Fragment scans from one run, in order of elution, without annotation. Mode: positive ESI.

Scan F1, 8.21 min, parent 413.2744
• 100.1193 → 9
• 134.0322 → 4
• 137.0546 → 5
• 153.1353 → 5
• 169.0347 → 4
• 195.9720 → 6
• 200.8607 → 4
• 207.1324 → 6
• 216.9258 → 4
• 217.9275 → 4
• 218.9284 → 7
• 226.9564 → 5
• 234.1609 → 4
• 252.8878 → 4
• 258.0393 → 4
• 274.1102 → 5
• 285.0002 → 5
• 312.1431 → 4
• 355.1937 → 5
• 371.1805 → 5
• 371.2325 → 6
• 375.1910 → 5
• 399.2085 → 4
• 410.3171 → 8
• 411.3184 → 12
• 413.2747 → 100

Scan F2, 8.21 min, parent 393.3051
• 111.1085 → 7
• 113.1352 → 12
• 147.0043 → 5
• 149.0251 → 100
• 150.0303 → 5
• 158.9691 → 8
• 167.0363 → 37
• 168.0213 → 7
• 168.0401 → 6
• 169.0133 → 4
• 176.9686 → 5
• 184.0760 → 11
• 184.8880 → 5
• 190.0411 → 8
• 213.9879 → 6
• 220.2081 → 9
• 225.1186 → 6
• 226.9470 → 6
• 235.0698 → 5
• 279.1595 → 5
• 301.2171 → 5
• 309.2038 → 7
• 337.1213 → 8
• 377.3189 → 7
• 391.1073 → 7
• 391.2108 → 5
• 393.3055 → 32

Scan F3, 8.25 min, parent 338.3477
• 83.0847 → 9
• 95.0891 → 4
• 97.0980 → 5
• 114.0844 → 4
• 123.1171 → 9
• 125.0974 → 4
• 125.1344 → 7
• 151.1160 → 6
• 156.1443 → 5
• 160.0987 → 4
• 169.0292 → 5
• 170.0750 → 5
• 170.1555 → 13
• 184.1677 → 5
• 189.1689 → 4
• 212.2005 → 4
• 221.1202 → 5
• 227.0710 → 5
• 234.1598 → 5
• 234.9856 → 6
• 240.2740 → 6
• 254.1400 → 4
• 255.2529 → 6
• 268.2115 → 5
• 270.9842 → 6
• 276.2792 → 4
• 281.0834 → 5
• 297.1539 → 5
• 299.1639 → 4
• 321.3282 → 8
• 331.3455 → 6
• 334.3235 → 6
• 336.1227 → 10
• 336.2181 → 8
• 336.3717 → 5
• 338.3458 → 100

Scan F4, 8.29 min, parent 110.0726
• 88.0055 → 6
• 97.0116 → 35
• 103.0341 → 4
• 106.0173 → 54
• 110.0737 → 100

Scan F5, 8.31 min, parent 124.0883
• 83.0628 → 2
• 124.0895 → 100

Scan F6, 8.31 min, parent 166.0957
• 124.0896 → 100
• 125.0725 → 9
• 125.0916 → 5

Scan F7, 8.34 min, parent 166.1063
• 108.0095 → 5
• 110.0821 → 6
• 124.0890 → 100
• 125.0897 → 17
• 148.0880 → 14

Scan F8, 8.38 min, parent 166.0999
• 123.0998 → 2
• 124.0885 → 55
• 125.0851 → 5
• 126.0827 → 2
• 148.0907 → 8
• 166.1014 → 100

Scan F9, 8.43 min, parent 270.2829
• 80.9475 → 7
• 85.0282 → 4
• 124.0881 → 13
• 149.0774 → 10
• 172.1005 → 4
• 187.1023 → 9
• 213.0659 → 8
• 230.1490 → 32
• 231.1285 → 8
• 233.1435 → 7
• 240.0798 → 4
• 253.1694 → 6
• 270.2852 → 100

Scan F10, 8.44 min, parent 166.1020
• 81.0429 → 2
• 83.0617 → 6
• 107.0625 → 4
• 124.0891 → 55
• 125.0742 → 9
• 125.0891 → 5
• 126.0805 → 2
• 148.0927 → 4
• 149.9340 → 2
• 150.0723 → 3
• 166.1012 → 100

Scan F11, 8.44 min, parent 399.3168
• 82.9451 → 10
• 144.1172 → 9
• 161.0715 → 11
• 184.8915 → 6
• 198.1583 → 9
• 205.0892 → 6
• 215.0430 → 10
• 230.9158 → 9
• 247.1336 → 6
• 249.9645 → 8
• 263.1656 → 10
• 289.8235 → 9
• 302.8310 → 6
• 312.8083 → 7
• 316.9768 → 7
• 337.1113 → 13
• 352.8108 → 5
• 379.3273 → 7
• 397.3017 → 14
• 399.3169 → 100

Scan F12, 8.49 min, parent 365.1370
• 90.9774 → 12
• 107.9664 → 4
• 109.0046 → 6
• 151.9980 → 4
• 158.9643 → 14
• 184.8903 → 8
• 213.1166 → 3
• 216.9309 → 4
• 226.9506 → 7
• 227.9709 → 5
• 235.9630 → 4
• 260.8525 → 4
• 307.0906 → 3
• 307.1969 → 5
• 363.1748 → 5
• 365.1336 → 100

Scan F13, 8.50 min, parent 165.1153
• 83.0593 → 6
• 107.0648 → 13
• 123.0970 → 7
• 124.0414 → 6
• 124.0878 → 100
• 125.0682 → 5
• 125.0850 → 15
• 141.0480 → 5
• 148.0852 → 17
• 165.1135 → 52

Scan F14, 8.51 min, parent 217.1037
• 80.9469 → 20
• 90.9758 → 17
• 120.0827 → 11
• 161.0680 → 5
• 173.0870 → 5
• 217.1065 → 100

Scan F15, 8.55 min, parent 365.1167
• 90.9723 → 25
• 101.0585 → 17
• 157.0257 → 25
• 169.0228 → 25
• 183.1351 → 17
• 184.8885 → 100
• 193.0962 → 23
• 195.9761 → 16
• 198.8969 → 17
• 202.0353 → 26
• 216.9191 → 19
• 223.1020 → 34
• 226.9312 → 18
• 226.9545 → 37
• 227.9568 → 30
• 252.8761 → 39
• 253.1086 → 28
• 256.1143 → 24
• 298.8642 → 20
• 307.1394 → 14
• 322.9654 → 14
• 325.1583 → 16
• 328.7822 → 22
• 348.2504 → 18

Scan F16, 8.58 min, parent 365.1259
• 90.9777 → 21
• 92.9817 → 15
• 158.9615 → 100
• 175.1321 → 18
• 182.8968 → 20
• 184.8916 → 20
• 207.0083 → 15
• 226.9508 → 17
• 231.0521 → 25
• 236.8288 → 29
• 237.0379 → 27
• 245.8787 → 27
• 252.8365 → 18
• 252.8771 → 34
• 267.1445 → 17
• 278.1403 → 18
• 281.1781 → 20
• 282.1420 → 18
• 293.1422 → 35
• 298.8602 → 16
• 313.1418 → 17
• 321.1542 → 16
• 333.1220 → 17

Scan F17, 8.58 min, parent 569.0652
• 81.0289 → 26
• 115.0720 → 38
• 117.0885 → 49
• 121.0931 → 27
• 147.0067 → 28
• 158.9625 → 100
• 166.0589 → 35
• 167.0669 → 34
• 176.0206 → 29
• 184.8891 → 49
• 185.8892 → 29
• 195.9666 → 28
• 219.2009 → 34
• 233.0218 → 27
• 244.1619 → 64
• 247.8329 → 38
• 252.8793 → 27
• 257.0841 → 33
• 282.2789 → 27
• 283.1409 → 32
• 283.2865 → 36
• 313.1717 → 28
• 329.1725 → 29
• 330.1135 → 32
• 337.1090 → 59
• 346.8077 → 40
• 424.7719 → 27
• 433.0058 → 32
• 442.3092 → 33
• 474.7292 → 36
• 500.9841 → 33
• 507.2088 → 33
• 534.7697 → 28
• 546.3671 → 31
• 566.3535 → 40
• 567.3157 → 36

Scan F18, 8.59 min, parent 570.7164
• 90.9758 → 32
• 148.0491 → 53
• 157.0895 → 47
• 158.9635 → 32
• 170.9209 → 32
• 184.8874 → 100
• 186.1219 → 35
• 213.1120 → 36
• 215.1344 → 49
• 233.1784 → 49
• 244.1677 → 38
• 262.1949 → 39
• 267.1697 → 39
• 276.9778 → 45
• 296.9055 → 40
• 305.8773 → 49
• 335.1482 → 36
• 337.1065 → 66
• 338.9338 → 32
• 371.2492 → 36
• 372.2462 → 61
• 400.1890 → 32
• 401.2972 → 39
• 414.7789 → 32
• 429.2973 → 38
• 466.8884 → 32
• 518.9269 → 31
• 568.3552 → 32

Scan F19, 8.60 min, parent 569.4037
• 81.0297 → 53
• 89.0601 → 40
• 90.9764 → 41
• 117.0863 → 49
• 135.1163 → 39
• 175.1367 → 79
• 186.1207 → 100
• 215.1451 → 97
• 226.9556 → 43
• 228.8183 → 50
• 233.1808 → 47
• 244.1734 → 43
• 263.9648 → 37
• 267.1695 → 54
• 273.1887 → 37
• 284.8217 → 83
• 300.2878 → 59
• 302.2019 → 40
• 327.3395 → 36
• 352.8051 → 83
• 365.9450 → 37
• 439.8340 → 43
• 456.1659 → 50
• 473.7274 → 43
• 487.3284 → 43
• 513.3279 → 54
• 527.3549 → 39
• 564.1890 → 39
• 567.3609 → 84
• 567.5583 → 53
• 567.6420 → 57
• 567.8467 → 49

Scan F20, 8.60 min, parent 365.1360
• 82.9411 → 4
• 90.9772 → 5
• 133.0222 → 4
• 139.9718 → 3
• 151.0092 → 3
• 156.0401 → 3
• 158.9596 → 6
• 163.1428 → 5
• 182.8909 → 4
• 185.1367 → 5
• 209.0844 → 3
• 226.9478 → 10
• 228.0817 → 2
• 231.0623 → 4
• 244.8940 → 4
• 295.1950 → 6
• 303.1157 → 3
• 347.1847 → 4
• 363.0931 → 3
• 365.1346 → 100

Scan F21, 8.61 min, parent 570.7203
• 81.0324 → 23
• 87.0403 → 12
• 117.0793 → 12
• 175.1366 → 7
• 186.1253 → 19
• 211.1033 → 7
• 215.1404 → 10
• 228.8215 → 17
• 233.1736 → 11
• 261.1429 → 6
• 291.2159 → 6
• 302.2059 → 8
• 306.8814 → 7
• 313.1800 → 6
• 315.1897 → 6
• 346.8013 → 9
• 370.8286 → 6
• 371.2531 → 6
• 378.0878 → 7
• 458.9873 → 8
• 464.7124 → 9
• 478.3217 → 6
• 539.3199 → 6
• 546.2580 → 8
• 567.8997 → 6
• 568.4086 → 13
• 568.5355 → 8
• 568.5737 → 9
• 570.7205 → 100

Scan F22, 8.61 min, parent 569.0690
• 80.9503 → 37
• 81.0306 → 100
• 82.0379 → 36
• 101.0881 → 36
• 115.0763 → 68
• 117.0936 → 45
• 138.1354 → 41
• 157.0971 → 39
• 175.1325 → 73
• 221.0761 → 37
• 230.9849 → 53
• 244.1742 → 49
• 256.1369 → 39
• 258.9310 → 43
• 295.8891 → 40
• 312.8255 → 52
• 316.6949 → 40
• 318.9519 → 35
• 325.8954 → 45
• 331.2311 → 36
• 367.1646 → 39
• 368.9574 → 41
• 409.2603 → 37
• 414.9391 → 37
• 420.8964 → 61
• 429.2790 → 40
• 437.1811 → 39
• 438.3039 → 48
• 466.9233 → 53
• 505.3472 → 48
• 545.3703 → 55
• 567.3714 → 73

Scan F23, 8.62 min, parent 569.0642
• 81.0307 → 68
• 87.0459 → 25
• 117.0892 → 73
• 157.1212 → 25
• 158.9590 → 33
• 184.8868 → 28
• 186.1273 → 100
• 191.1269 → 24
• 212.9651 → 25
• 215.1438 → 87
• 219.0567 → 25
• 226.9510 → 43
• 233.0692 → 35
• 235.9725 → 43
• 247.8312 → 52
• 251.0932 → 23
• 283.2802 → 41
• 291.2181 → 38
• 317.8718 → 27
• 323.2483 → 31
• 330.9800 → 30
• 337.1048 → 56
• 353.7958 → 25
• 362.9235 → 43
• 400.7442 → 27
• 430.9114 → 32
• 474.7437 → 27
• 545.3557 → 41
• 566.5582 → 34

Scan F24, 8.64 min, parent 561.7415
• 81.0320 → 21
• 82.9416 → 9
• 83.0864 → 10
• 105.0050 → 10
• 107.9672 → 12
• 117.0984 → 17
• 118.1008 → 12
• 119.0874 → 11
• 136.0435 → 11
• 184.8918 → 12
• 190.9776 → 10
• 193.0437 → 9
• 226.9512 → 14
• 247.8287 → 10
• 273.1956 → 8
• 283.2878 → 11
• 294.8872 → 14
• 302.2039 → 25
• 310.2985 → 8
• 337.0957 → 15
• 344.7758 → 9
• 349.2619 → 10
• 349.8205 → 14
• 359.9630 → 9
• 360.7758 → 9
• 418.9859 → 9
• 458.2869 → 11
• 515.3305 → 14
• 517.3279 → 10
• 539.3488 → 11
• 555.3635 → 10
• 559.2538 → 12
• 559.3245 → 11
• 559.3788 → 100
• 559.5139 → 40
• 559.8638 → 12

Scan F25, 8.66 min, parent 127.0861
• 117.9550 → 26
• 125.0793 → 74
• 127.0859 → 100

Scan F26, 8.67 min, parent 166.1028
• 85.0405 → 5
• 124.0868 → 100
• 125.0845 → 9
• 148.0853 → 6

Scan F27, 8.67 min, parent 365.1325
• 90.9785 → 16
• 111.0437 → 3
• 115.0750 → 4
• 145.0274 → 5
• 158.9574 → 11
• 163.0734 → 4
• 184.8835 → 4
• 198.8656 → 4
• 219.1080 → 6
• 243.1041 → 5
• 252.8790 → 10
• 298.8647 → 3
• 305.1401 → 5
• 306.0686 → 5
• 319.0608 → 4
• 319.1154 → 6
• 331.1882 → 4
• 336.8925 → 3
• 356.0785 → 3
• 363.2005 → 3
• 365.1374 → 100

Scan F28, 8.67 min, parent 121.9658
• 78.0329 → 12
• 95.0593 → 17
• 103.9546 → 6
• 121.9671 → 100

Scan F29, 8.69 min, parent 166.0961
• 107.0585 → 6
• 124.0867 → 100
• 125.0812 → 11
• 148.0847 → 9
• 166.0969 → 83

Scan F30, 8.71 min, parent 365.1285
• 80.9473 → 13
• 90.9740 → 100
• 95.0482 → 24
• 105.0335 → 21
• 121.0652 → 15
• 128.9521 → 22
• 140.0395 → 18
• 152.0034 → 18
• 155.1050 → 13
• 158.9616 → 93
• 159.9677 → 14
• 162.9982 → 19
• 163.0742 → 22
• 169.0141 → 21
• 184.8910 → 51
• 193.0833 → 12
• 197.0794 → 15
• 211.1028 → 20
• 216.0491 → 22
• 217.0831 → 18
• 221.0711 → 17
• 222.8560 → 18
• 226.9519 → 52
• 228.9546 → 18
• 251.0126 → 14
• 324.8074 → 28
• 349.2018 → 18
• 363.1524 → 18
• 363.1774 → 29

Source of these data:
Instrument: impact
Run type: standard
Method: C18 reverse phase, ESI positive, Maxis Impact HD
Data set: Malawi Legume Study
